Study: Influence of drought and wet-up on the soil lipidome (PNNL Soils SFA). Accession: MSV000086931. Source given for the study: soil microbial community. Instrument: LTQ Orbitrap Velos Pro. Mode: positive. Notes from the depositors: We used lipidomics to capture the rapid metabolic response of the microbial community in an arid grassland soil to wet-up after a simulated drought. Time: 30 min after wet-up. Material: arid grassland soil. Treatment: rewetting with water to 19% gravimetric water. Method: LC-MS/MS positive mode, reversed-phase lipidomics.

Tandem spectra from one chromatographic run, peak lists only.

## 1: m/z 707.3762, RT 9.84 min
MZ                   RelativeIntensity
-----------------------------------------
567.1341             12.3
571.3400             7.4
581.3502             7.9
583.3150             17.3
605.3093             51.9
619.3439             46.6
639.2773             100.0
651.3481             26.6
688.5276             8.5
689.4792             44.1

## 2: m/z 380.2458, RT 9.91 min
MZ                   RelativeIntensity
-----------------------------------------
98.9748              8.3
320.2252             61.4
338.2357             13.5
380.2462             100.0

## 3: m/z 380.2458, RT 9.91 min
MZ                   RelativeIntensity
-----------------------------------------
320.1717             100.0
320.9408             3.6
338.2145             5.0
344.2024             3.1
352.3616             3.1
362.2346             16.2
363.3030             8.4

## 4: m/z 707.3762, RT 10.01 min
MZ                   RelativeIntensity
-----------------------------------------
567.2125             14.4
581.2499             11.8
583.3128             18.0
605.3636             36.3
619.3562             32.8
639.2668             100.0
649.4963             12.3
651.3265             33.0
688.7137             36.5
689.4948             83.8

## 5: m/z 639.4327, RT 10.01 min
MZ                   RelativeIntensity
-----------------------------------------
483.3541             14.3
492.3666             10.7
551.3665             24.0
571.3110             40.3
581.3698             19.6
583.2286             29.9
603.4729             15.0
611.3918             13.0
620.7918             12.3
621.4287             100.0

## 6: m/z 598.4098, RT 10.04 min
MZ                   RelativeIntensity
-----------------------------------------
496.2950             7.3
513.4185             15.7
514.3354             8.0
529.6118             6.1
530.3668             19.8
542.2161             7.2
562.4554             11.0
579.7207             12.5
580.4789             100.0
581.4232             54.9

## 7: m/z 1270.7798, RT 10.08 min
MZ                   RelativeIntensity
-----------------------------------------
746.5646             9.8
893.5521             16.1
914.5075             7.5
1040.7833            24.2
1045.7452            63.0
1138.7330            7.4
1139.7396            100.0
1234.8900            5.1
1239.0039            7.7
1252.8311            48.5

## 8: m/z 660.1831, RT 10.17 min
MZ                   RelativeIntensity
-----------------------------------------
356.9871             16.9
431.1256             19.1
445.0434             12.9
579.1091             100.0
592.4625             14.7
593.1508             57.2
611.0173             89.4
624.6210             15.3
641.5565             69.9
642.5207             88.4

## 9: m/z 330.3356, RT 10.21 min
MZ                   RelativeIntensity
-----------------------------------------
260.1429             2.3
270.1675             2.6
274.0429             12.5
286.3538             2.9
288.2285             3.3
294.1700             2.1
298.1989             16.7
302.2111             5.0
312.2338             100.0
313.1579             2.7

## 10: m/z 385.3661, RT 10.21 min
MZ                   RelativeIntensity
-----------------------------------------
243.0714             17.2
259.0804             12.7
261.0199             11.7
317.1815             10.7
324.3138             26.2
329.1996             20.2
349.2899             10.6
353.2143             27.4
367.2371             100.0
368.2831             11.6

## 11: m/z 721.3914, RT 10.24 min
MZ                   RelativeIntensity
-----------------------------------------
581.3060             20.8
585.3191             10.8
597.3121             14.6
619.3757             69.9
637.3620             12.6
653.2564             100.0
665.3118             25.1
685.4943             11.7
702.5294             26.2
703.4755             84.0

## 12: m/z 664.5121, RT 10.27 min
MZ                   RelativeIntensity
-----------------------------------------
245.1022             10.7
420.3290             7.8
533.4139             14.7
550.3669             25.9
551.4333             100.0
596.4061             15.5
608.4304             56.3
645.6689             8.2
646.5215             76.3
647.5268             9.4

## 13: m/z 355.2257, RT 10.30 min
MZ                   RelativeIntensity
-----------------------------------------
235.0456             5.2
267.0529             4.5
299.1045             100.0
313.2756             4.2
319.2791             6.2
326.3419             7.1
327.3773             8.1
336.3435             8.4
337.2847             41.0
338.2746             7.2

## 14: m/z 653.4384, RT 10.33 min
MZ                   RelativeIntensity
-----------------------------------------
293.0793             33.1
483.3227             32.8
513.1874             24.6
529.3652             22.5
551.3201             100.0
565.3330             47.5
569.2706             33.9
585.2814             85.7
597.2462             36.2
635.3957             78.9

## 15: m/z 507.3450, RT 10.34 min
MZ                   RelativeIntensity
-----------------------------------------
315.1422             11.0
371.2155             16.5
383.2043             10.7
437.2667             3.8
439.2649             100.0
451.2342             3.3
471.4781             3.3
489.3747             24.7

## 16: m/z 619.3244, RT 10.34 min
MZ                   RelativeIntensity
-----------------------------------------
329.1620             10.2
343.1858             100.0
409.2487             15.3
493.3259             23.2
495.3425             27.0
551.3351             48.4
563.3052             63.6
583.4223             7.2
600.8704             8.6
601.4852             52.0

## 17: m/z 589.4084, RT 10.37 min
MZ                   RelativeIntensity
-----------------------------------------
145.0038             14.6
176.9959             100.0
251.0452             5.0
385.1503             3.0
409.3427             5.4
515.3936             3.4
545.4459             2.1
553.4460             2.1
570.4596             5.6
571.4578             17.7

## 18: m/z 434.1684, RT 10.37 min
MZ                   RelativeIntensity
-----------------------------------------
237.0127             29.0
385.0585             100.0
416.4787             23.5
417.1686             33.1

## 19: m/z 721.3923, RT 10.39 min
MZ                   RelativeIntensity
-----------------------------------------
513.2321             9.2
581.3959             14.2
597.2365             12.5
619.3578             100.0
637.3722             11.8
652.6718             9.9
653.3746             84.6
665.3461             22.7
702.7083             8.6
703.5116             33.4

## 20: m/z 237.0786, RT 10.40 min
MZ                   RelativeIntensity
-----------------------------------------
137.0972             5.9
149.1591             40.5
155.1013             9.6
181.1543             22.5
191.1080             9.7
195.0753             20.3
201.2238             5.3
205.2441             10.8
209.0244             11.3
219.1860             100.0

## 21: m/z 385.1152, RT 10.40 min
MZ                   RelativeIntensity
-----------------------------------------
147.0653             4.2
149.0445             6.9
163.0601             100.0
181.0706             10.3
237.0787             4.3
281.0503             26.9
297.0453             3.4
299.0610             9.8

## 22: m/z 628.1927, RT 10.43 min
MZ                   RelativeIntensity
-----------------------------------------
222.9328             10.6
355.0638             9.9
371.0258             38.0
445.0559             11.7
583.4539             12.3
592.5483             10.6
593.2216             18.4
609.4913             29.6
610.4342             100.0
611.3545             15.0

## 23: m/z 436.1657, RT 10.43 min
MZ                   RelativeIntensity
-----------------------------------------
95.0845              6.5
101.0313             4.4
163.0596             21.4
165.0555             8.8
237.0784             93.8
238.0793             32.5
239.0752             100.0
352.9249             4.4
387.1141             6.6
401.3951             4.3

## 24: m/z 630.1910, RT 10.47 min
MZ                   RelativeIntensity
-----------------------------------------
373.0716             9.5
548.6078             5.9
562.3477             6.3
584.6448             5.6
585.4631             8.9
594.4133             8.1
595.2515             10.2
611.4154             19.9
612.4371             100.0
613.3419             8.3

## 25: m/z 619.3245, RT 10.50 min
MZ                   RelativeIntensity
-----------------------------------------
329.2093             8.5
343.1415             100.0
409.1907             13.0
483.3440             6.7
493.3013             41.8
495.2945             46.7
549.3961             9.3
551.2863             60.8
563.2838             67.6
601.4670             61.7

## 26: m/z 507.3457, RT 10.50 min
MZ                   RelativeIntensity
-----------------------------------------
249.1427             3.8
315.1568             8.9
317.1702             2.4
371.2133             11.7
383.1987             8.0
437.2979             2.6
439.2569             100.0
451.2522             3.6
471.4066             4.2
489.3414             34.1

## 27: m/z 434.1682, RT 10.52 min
MZ                   RelativeIntensity
-----------------------------------------
163.0600             12.1
237.0785             100.0
416.2654             3.1

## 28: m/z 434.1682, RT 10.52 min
MZ                   RelativeIntensity
-----------------------------------------
236.9993             26.4
385.0783             100.0
415.7352             4.1
417.1718             30.4

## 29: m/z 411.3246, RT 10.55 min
MZ                   RelativeIntensity
-----------------------------------------
173.0956             18.5
175.1111             18.8
191.1060             100.0
213.1266             7.3
215.1424             10.1
231.1372             4.9
267.1736             4.6
323.2358             7.7
393.3139             69.2
411.3282             62.2

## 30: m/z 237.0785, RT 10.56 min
MZ                   RelativeIntensity
-----------------------------------------
73.1050              4.9
99.0092              12.0
109.0757             20.0
121.0992             6.8
136.9685             9.6
163.1947             20.9
177.0984             12.6
194.9936             30.9
201.0808             15.5
219.0849             100.0

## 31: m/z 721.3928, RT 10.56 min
MZ                   RelativeIntensity
-----------------------------------------
581.2750             17.6
585.2064             10.1
597.2653             15.8
619.3160             93.0
635.3771             11.2
637.3474             10.9
653.2823             100.0
665.3218             23.7
702.7424             17.4
703.5029             63.2

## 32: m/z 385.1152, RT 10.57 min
MZ                   RelativeIntensity
-----------------------------------------
163.0601             56.9
181.0705             5.9
281.0503             13.9
285.1843             2.8
299.0606             4.7
311.1634             15.9
325.2154             9.4
329.1737             7.4
339.2307             24.7
367.2256             100.0

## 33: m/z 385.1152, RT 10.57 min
MZ                   RelativeIntensity
-----------------------------------------
163.0037             17.0
311.1419             7.6
325.2455             5.7
329.1395             20.2
339.3162             4.9
367.2567             100.0

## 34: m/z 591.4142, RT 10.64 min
MZ                   RelativeIntensity
-----------------------------------------
145.0282             5.5
146.0315             2.7
177.0542             100.0
178.0576             54.0
179.0594             11.5
591.4144             32.1

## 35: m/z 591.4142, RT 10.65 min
MZ                   RelativeIntensity
-----------------------------------------
144.9792             15.1
145.9763             6.2
177.0164             100.0
177.9657             47.0
178.9830             6.6
251.0195             19.1
252.0196             12.7
516.4325             4.6
572.4170             3.9
573.4325             5.2

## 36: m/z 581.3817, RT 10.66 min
MZ                   RelativeIntensity
-----------------------------------------
135.1164             54.2
275.1276             43.4
289.1427             51.1
307.1528             43.8
341.1744             43.8
359.1850             54.6
361.2001             41.1
377.1948             88.3
563.3708             42.6
581.3860             100.0

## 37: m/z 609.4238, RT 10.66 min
MZ                   RelativeIntensity
-----------------------------------------
483.4090             4.2
485.2305             5.6
541.3447             13.8
551.2964             10.4
553.3101             8.7
563.3741             4.4
573.4105             11.9
590.7277             18.8
591.4448             100.0
592.4686             8.3

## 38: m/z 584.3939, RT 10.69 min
MZ                   RelativeIntensity
-----------------------------------------
393.2206             5.1
411.2323             17.3
479.3629             10.0
498.6808             14.6
499.3593             100.0
515.4350             5.6
516.3514             17.8
565.7814             9.6
566.5141             34.4
567.4052             27.3

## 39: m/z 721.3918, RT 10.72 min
MZ                   RelativeIntensity
-----------------------------------------
581.2756             18.4
597.3402             12.1
619.3710             64.0
635.4370             11.8
637.3997             14.2
653.3086             95.5
665.3835             20.1
685.5549             11.0
702.5762             27.4
703.5263             100.0

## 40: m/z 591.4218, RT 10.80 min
MZ                   RelativeIntensity
-----------------------------------------
145.0280             6.3
146.0315             3.1
177.0542             100.0
178.0576             58.9
179.0595             14.2
195.0648             2.2
591.4146             19.4

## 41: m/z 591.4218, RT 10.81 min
MZ                   RelativeIntensity
-----------------------------------------
144.9508             17.5
145.9610             7.5
176.9617             100.0
177.9746             48.3
178.9728             10.5
251.0287             14.1
251.9960             10.2
411.3481             18.0
572.4744             8.6
573.4232             23.6

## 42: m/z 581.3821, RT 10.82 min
MZ                   RelativeIntensity
-----------------------------------------
135.1165             62.4
203.1793             41.3
289.1432             45.6
291.1585             41.2
359.1847             61.3
377.1946             60.0
389.1949             56.0
513.3198             45.3
563.3716             37.1
581.3868             100.0

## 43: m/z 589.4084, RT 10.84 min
MZ                   RelativeIntensity
-----------------------------------------
144.9867             15.3
177.0001             100.0
251.0383             10.0
515.3412             3.2
570.5604             3.1
571.4797             7.3

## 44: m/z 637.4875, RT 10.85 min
MZ                   RelativeIntensity
-----------------------------------------
217.0812             10.8
330.2244             9.7
421.3427             7.3
520.3695             17.4
537.7562             9.9
538.4281             100.0
539.0303             3.0
569.3636             4.3
609.4411             4.8
619.4235             15.2

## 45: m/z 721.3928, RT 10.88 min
MZ                   RelativeIntensity
-----------------------------------------
581.3362             20.3
585.2751             9.4
597.2618             12.7
619.3809             48.9
637.4035             16.7
653.3199             95.3
665.3347             24.4
685.5777             11.8
702.6714             34.4
703.5507             100.0

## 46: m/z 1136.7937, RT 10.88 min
MZ                   RelativeIntensity
-----------------------------------------
592.3730             5.8
625.4843             6.2
643.4280             57.2
661.4368             100.0
953.7869             4.0
971.8026             4.4
1060.7896            2.6
1092.8530            5.3
1100.8135            4.1
1118.7993            40.4

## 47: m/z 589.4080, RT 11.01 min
MZ                   RelativeIntensity
-----------------------------------------
144.9588             16.4
176.9806             100.0
251.0215             10.2
515.3904             3.8
533.2975             3.4
545.3690             2.6
553.5131             2.5
570.5255             9.0
571.4415             24.9
589.4023             19.9

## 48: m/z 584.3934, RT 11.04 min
MZ                   RelativeIntensity
-----------------------------------------
393.2146             29.1
411.1893             37.5
443.3011             11.0
461.2874             42.9
479.3088             16.2
499.1525             96.5
516.3165             18.5
565.5557             16.4
566.5804             54.4
567.3649             100.0

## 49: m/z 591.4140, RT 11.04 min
MZ                   RelativeIntensity
-----------------------------------------
109.1008             3.3
145.0280             5.2
146.0313             3.4
151.0386             3.9
177.0542             100.0
178.0576             54.4
179.0595             12.3
195.0653             2.7
591.4166             13.5

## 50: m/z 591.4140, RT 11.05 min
MZ                   RelativeIntensity
-----------------------------------------
144.9772             2.5
177.0034             15.7
177.9954             7.3
411.3908             3.0
523.3740             3.1
533.3462             100.0
555.4655             2.6
572.5197             10.0
573.4587             26.2
574.3947             5.3

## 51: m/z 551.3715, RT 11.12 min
MZ                   RelativeIntensity
-----------------------------------------
275.1272             28.4
277.1427             42.1
293.1376             92.1
341.1738             45.9
357.2050             33.3
359.1841             100.0
427.2463             34.0
483.3084             45.9
533.3602             27.9
551.3666             57.0

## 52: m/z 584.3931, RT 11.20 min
MZ                   RelativeIntensity
-----------------------------------------
393.2069             9.8
411.2250             22.0
433.2207             6.2
461.3273             11.1
479.2654             11.2
481.3404             4.8
499.2354             100.0
549.3872             4.4
566.5643             12.7
567.3997             39.1

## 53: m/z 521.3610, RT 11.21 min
MZ                   RelativeIntensity
-----------------------------------------
329.1849             9.6
341.2242             3.0
385.2307             13.7
397.2155             10.9
451.2907             3.3
453.2721             100.0
465.3187             3.9
503.3741             17.4

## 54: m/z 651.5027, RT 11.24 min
MZ                   RelativeIntensity
-----------------------------------------
231.1349             15.2
344.2605             11.7
421.3461             10.4
520.4814             6.4
534.5046             13.7
538.4447             47.4
552.4102             100.0
583.3958             4.8
623.5109             5.4
633.5239             15.4

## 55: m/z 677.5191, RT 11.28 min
MZ                   RelativeIntensity
-----------------------------------------
245.1456             16.9
358.2961             10.4
433.3714             9.3
546.4579             16.0
563.8483             11.5
564.5093             100.0
619.3484             4.0
649.5609             3.7
658.8648             4.3
659.5898             19.6

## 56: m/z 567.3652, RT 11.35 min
MZ                   RelativeIntensity
-----------------------------------------
411.3788             9.8
479.3621             11.4
481.3399             19.6
497.3139             13.1
498.5072             11.3
499.3515             100.0
511.3340             15.0
531.4422             14.2
548.7751             27.0
549.4672             97.9

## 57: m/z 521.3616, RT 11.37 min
MZ                   RelativeIntensity
-----------------------------------------
263.1068             3.7
329.1330             8.1
341.1913             4.3
385.2190             11.7
397.1864             7.7
451.2662             3.1
453.2693             100.0
465.2808             3.7
503.3465             19.6
504.9076             6.3

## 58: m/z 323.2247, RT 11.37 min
MZ                   RelativeIntensity
-----------------------------------------
202.9788             9.1
221.0580             6.1
249.2010             6.0
263.1973             9.5
267.1302             10.9
277.1670             7.3
287.2661             12.6
295.2305             9.8
304.3235             6.3
305.2246             100.0

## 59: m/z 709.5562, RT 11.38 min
MZ                   RelativeIntensity
-----------------------------------------
565.3691             8.3
641.4044             13.0
651.3510             52.5
653.4821             7.0
664.5104             9.8
673.5463             12.2
690.6406             22.2
691.5483             100.0
692.4790             12.3
709.5634             43.9

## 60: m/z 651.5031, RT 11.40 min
MZ                   RelativeIntensity
-----------------------------------------
231.0951             14.9
344.2386             10.8
421.3280             10.4
520.3970             13.0
534.3953             8.1
538.4037             100.0
552.3989             48.5
583.3848             4.0
623.6163             4.1
633.4974             11.5

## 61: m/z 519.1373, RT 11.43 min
MZ                   RelativeIntensity
-----------------------------------------
147.0651             28.3
149.0443             33.1
221.0839             13.6
281.0500             100.0
299.0606             33.5
326.9648             22.1
341.0178             9.9
344.9758             13.7
415.0351             15.9
463.1435             17.3

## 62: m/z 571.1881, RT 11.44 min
MZ                   RelativeIntensity
-----------------------------------------
372.0908             6.6
373.1757             10.3
374.1367             17.2
503.3447             2.8
506.1945             2.8
520.9664             8.3
522.1154             100.0
552.4990             13.6
553.4106             25.6
554.4039             2.5

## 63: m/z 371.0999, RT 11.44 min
MZ                   RelativeIntensity
-----------------------------------------
149.0447             5.6
266.9983             100.0
268.9782             2.4
281.0503             10.6
285.0086             73.9
299.0613             5.4
315.1581             3.9
325.3285             3.7
339.0379             4.0
355.0690             93.0

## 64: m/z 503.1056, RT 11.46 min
MZ                   RelativeIntensity
-----------------------------------------
147.0652             54.7
149.0444             67.0
221.0837             26.3
281.0501             100.0
299.0608             38.9
326.9648             38.5
341.0168             26.0
344.9755             23.2
359.0272             10.7
415.0354             44.9

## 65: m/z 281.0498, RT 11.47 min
MZ                   RelativeIntensity
-----------------------------------------
171.0766             6.7
193.1073             8.5
224.2445             6.2
225.0857             44.0
245.1817             11.3
246.1615             4.8
262.2147             8.0
263.2160             100.0
264.2603             17.6
265.0165             8.7

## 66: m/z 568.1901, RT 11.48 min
MZ                   RelativeIntensity
-----------------------------------------
149.0438             9.5
223.0631             27.7
237.0786             81.5
267.0007             12.9
281.0502             62.0
285.0069             9.6
299.0609             21.2
341.0172             14.0
355.0692             100.0
415.0363             19.9

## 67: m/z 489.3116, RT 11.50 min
MZ                   RelativeIntensity
-----------------------------------------
377.1866             6.8
433.2489             100.0
489.3116             78.9

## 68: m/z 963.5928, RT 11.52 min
MZ                   RelativeIntensity
-----------------------------------------
424.2838             17.0
513.3030             96.3
614.4681             26.7
632.3997             16.5
761.5151             33.7
779.4877             28.5
874.6367             27.2
892.5977             100.0
935.6541             44.5
945.6535             39.2

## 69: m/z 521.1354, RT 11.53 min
MZ                   RelativeIntensity
-----------------------------------------
281.0628             16.7
282.1044             7.0
282.9844             20.5
300.9904             4.5
385.2259             3.5
453.3041             47.8
465.3084             4.0
485.3857             4.9
503.4005             26.1
504.9989             100.0

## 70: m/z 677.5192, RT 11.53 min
MZ                   RelativeIntensity
-----------------------------------------
231.1654             16.0
245.1726             8.6
344.2982             12.7
447.4135             12.0
546.4600             17.5
560.4834             13.1
564.4675             99.5
578.4453             100.0
649.5157             8.9
659.5907             18.6

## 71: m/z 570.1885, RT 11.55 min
MZ                   RelativeIntensity
-----------------------------------------
371.1131             11.5
372.1327             7.4
373.0497             19.2
484.2696             3.1
502.4018             2.2
505.2630             2.8
521.0802             100.0
551.4545             9.7
552.5339             15.3
553.4440             2.6

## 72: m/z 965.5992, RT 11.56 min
MZ                   RelativeIntensity
-----------------------------------------
513.2776             40.2
514.3038             67.0
515.3022             32.5
763.5328             25.9
781.5045             22.6
876.6119             27.4
893.7601             32.8
894.6071             100.0
937.6495             46.4
947.6350             50.4

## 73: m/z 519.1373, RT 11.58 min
MZ                   RelativeIntensity
-----------------------------------------
147.0651             31.4
149.0444             38.5
163.0604             14.8
281.0501             100.0
299.0610             33.7
326.9652             25.7
344.9751             14.1
415.0356             30.7
419.2330             27.0
463.2593             20.2

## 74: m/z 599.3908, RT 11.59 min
MZ                   RelativeIntensity
-----------------------------------------
275.0934             45.6
315.0996             67.4
331.1005             36.8
387.1850             77.2
391.1513             36.5
399.1621             36.2
455.2846             50.3
463.2053             27.4
531.3121             98.9
581.4526             100.0

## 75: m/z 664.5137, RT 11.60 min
MZ                   RelativeIntensity
-----------------------------------------
551.4724             12.0
552.3909             14.2
565.4764             12.3
596.4934             7.2
607.5169             15.0
608.4384             99.8
628.5507             12.7
645.7516             17.2
646.5496             100.0
647.4891             14.9

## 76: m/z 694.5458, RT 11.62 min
MZ                   RelativeIntensity
-----------------------------------------
626.3785             7.4
635.5906             4.0
636.4470             12.1
638.4251             3.5
658.5306             11.8
659.5674             5.2
662.5630             4.2
676.5127             100.0
677.4530             18.5
694.5356             46.1

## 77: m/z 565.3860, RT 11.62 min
MZ                   RelativeIntensity
-----------------------------------------
361.2914             5.5
429.2509             4.8
441.2161             6.1
479.3487             4.2
497.3695             40.8
509.3486             3.8
529.4813             3.3
533.2893             100.0
546.6169             6.9
547.4088             25.4

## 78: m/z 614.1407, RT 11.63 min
MZ                   RelativeIntensity
-----------------------------------------
430.9953             3.9
451.3397             6.9
505.0421             6.5
546.4570             3.0
568.6664             3.4
579.0518             100.0
586.4764             3.7
595.4829             31.0
596.4345             68.1
597.1129             47.4

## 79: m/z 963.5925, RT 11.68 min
MZ                   RelativeIntensity
-----------------------------------------
424.2543             15.7
513.2961             93.2
614.4435             24.7
632.4348             14.4
761.4936             31.4
779.4637             26.4
874.6397             23.3
892.5563             100.0
935.6344             40.8
945.6298             38.6

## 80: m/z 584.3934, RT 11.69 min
MZ                   RelativeIntensity
-----------------------------------------
393.2725             22.2
411.2340             47.9
461.3082             32.8
479.3529             27.5
498.5949             19.9
499.3371             77.1
516.3575             19.3
565.5297             29.5
566.5042             75.0
567.3652             100.0

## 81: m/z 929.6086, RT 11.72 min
MZ                   RelativeIntensity
-----------------------------------------
390.2046             9.3
479.2900             74.4
614.4438             18.6
632.3895             15.2
727.5457             27.3
745.4971             27.2
840.5571             25.3
858.5620             100.0
901.6619             37.1
911.6315             36.3

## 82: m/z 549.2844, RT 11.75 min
MZ                   RelativeIntensity
-----------------------------------------
345.2434             5.0
413.2773             4.4
424.3222             4.1
425.2706             8.4
479.3470             7.5
480.3228             31.1
481.3030             100.0
493.2628             4.5
530.4081             5.9
531.3710             26.2

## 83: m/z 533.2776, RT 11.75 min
MZ                   RelativeIntensity
-----------------------------------------
275.0419             6.7
397.2045             7.2
399.2439             8.2
409.2153             16.7
463.2881             8.2
465.2326             100.0
477.2749             7.2
514.3218             6.5
515.3571             44.4
533.2775             29.5

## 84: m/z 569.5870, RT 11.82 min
MZ                   RelativeIntensity
-----------------------------------------
284.2931             15.6
285.2972             34.7
286.3000             14.5
293.1377             24.8
359.1845             18.5
363.1903             16.1
431.2171             100.0
432.2252             32.0
501.2916             17.4
551.3427             20.1

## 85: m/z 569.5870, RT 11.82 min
MZ                   RelativeIntensity
-----------------------------------------
284.2541             49.2
285.2530             100.0
286.2882             55.0
365.2242             6.7
483.2885             8.4
501.3243             39.4
513.3769             7.7
533.4185             7.5
551.4191             66.9
552.4329             10.5

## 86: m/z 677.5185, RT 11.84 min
MZ                   RelativeIntensity
-----------------------------------------
231.1207             15.5
344.2536             12.8
447.3535             12.8
546.4402             17.8
560.4843             5.0
564.4192             100.0
578.4420             33.7
649.5851             3.4
659.5734             14.1
677.5244             6.8

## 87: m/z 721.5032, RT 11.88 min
MZ                   RelativeIntensity
-----------------------------------------
581.1721             15.7
619.4418             16.9
637.3713             6.7
653.2825             37.5
661.6192             6.7
665.4202             11.6
685.6255             14.2
702.7071             18.1
703.5527             100.0
704.5402             5.6

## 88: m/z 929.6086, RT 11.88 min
MZ                   RelativeIntensity
-----------------------------------------
390.2052             11.4
479.2744             63.8
614.3927             19.9
632.3865             13.9
727.4850             25.8
745.4380             25.3
840.5150             23.1
858.5517             100.0
901.6055             39.4
911.6081             55.6

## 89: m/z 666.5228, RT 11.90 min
MZ                   RelativeIntensity
-----------------------------------------
199.1801             16.4
227.1746             7.7
245.1852             16.8
393.3461             55.4
394.3493             100.0
421.3412             48.3
422.3444             98.0
497.2711             9.1
554.3345             6.9
666.5148             11.2

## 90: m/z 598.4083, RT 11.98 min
MZ                   RelativeIntensity
-----------------------------------------
393.2216             15.7
411.2270             37.6
461.2810             20.4
479.3471             13.6
512.4075             6.5
513.3378             100.0
563.4261             7.8
579.6921             8.6
580.6670             40.7
581.4512             61.7

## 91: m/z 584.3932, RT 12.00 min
MZ                   RelativeIntensity
-----------------------------------------
393.1929             29.0
411.1731             26.5
435.2725             12.2
461.3246             44.7
479.3206             20.8
499.1986             77.1
549.3753             11.9
565.5071             21.8
566.5021             54.2
567.3510             100.0

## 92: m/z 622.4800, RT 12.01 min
MZ                   RelativeIntensity
-----------------------------------------
352.2041             2.2
535.3076             10.5
554.3938             4.2
566.3451             2.5
586.4998             8.5
604.4894             100.0
605.3898             3.8

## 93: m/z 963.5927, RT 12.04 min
MZ                   RelativeIntensity
-----------------------------------------
424.1320             20.5
513.2610             100.0
614.4221             25.7
632.3278             20.1
761.4413             31.1
779.4357             28.7
874.5652             27.9
892.5123             79.3
935.6246             57.7
945.5714             31.2

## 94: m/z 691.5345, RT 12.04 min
MZ                   RelativeIntensity
-----------------------------------------
227.1677             2.7
245.1461             11.4
358.2642             8.1
447.4003             7.9
550.5344             2.1
560.4610             13.0
578.4191             100.0
663.5999             3.5
673.5333             6.8
691.5346             2.3

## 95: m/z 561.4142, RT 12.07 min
MZ                   RelativeIntensity
-----------------------------------------
144.9517             12.1
176.9790             100.0
194.9340             2.4
493.3722             4.2
505.3194             4.4
542.6982             5.3
543.4202             22.2

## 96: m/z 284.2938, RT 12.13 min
MZ                   RelativeIntensity
-----------------------------------------
102.1164             14.2
133.0947             15.5
165.0668             11.4
193.0589             9.2
199.0346             18.6
214.2173             26.3
249.1655             23.7
257.1295             10.0
266.0647             68.9
267.0704             100.0

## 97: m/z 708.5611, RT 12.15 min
MZ                   RelativeIntensity
-----------------------------------------
640.3675             14.2
650.5889             6.9
652.3812             6.6
662.7493             4.8
663.5318             18.7
672.4807             11.3
673.5763             7.9
689.9679             10.5
690.6129             100.0
691.5372             25.9

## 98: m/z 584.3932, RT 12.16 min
MZ                   RelativeIntensity
-----------------------------------------
343.2716             11.5
393.2700             22.4
411.2182             35.1
461.3122             30.4
479.2746             21.5
498.5861             16.0
499.3309             63.8
565.5010             20.2
566.5097             59.7
567.3660             100.0

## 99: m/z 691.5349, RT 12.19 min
MZ                   RelativeIntensity
-----------------------------------------
227.1267             2.6
245.1583             15.0
358.2664             9.3
447.3783             8.2
465.2933             2.4
560.4594             14.0
578.4265             100.0
579.1326             2.3
663.6900             3.0
673.5370             4.7

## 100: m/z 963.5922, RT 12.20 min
MZ                   RelativeIntensity
-----------------------------------------
424.1956             21.2
513.2361             100.0
614.3670             25.8
632.3535             21.4
761.4858             31.4
779.4956             30.8
874.5950             24.6
892.5432             82.4
935.6217             57.1
945.6547             48.4
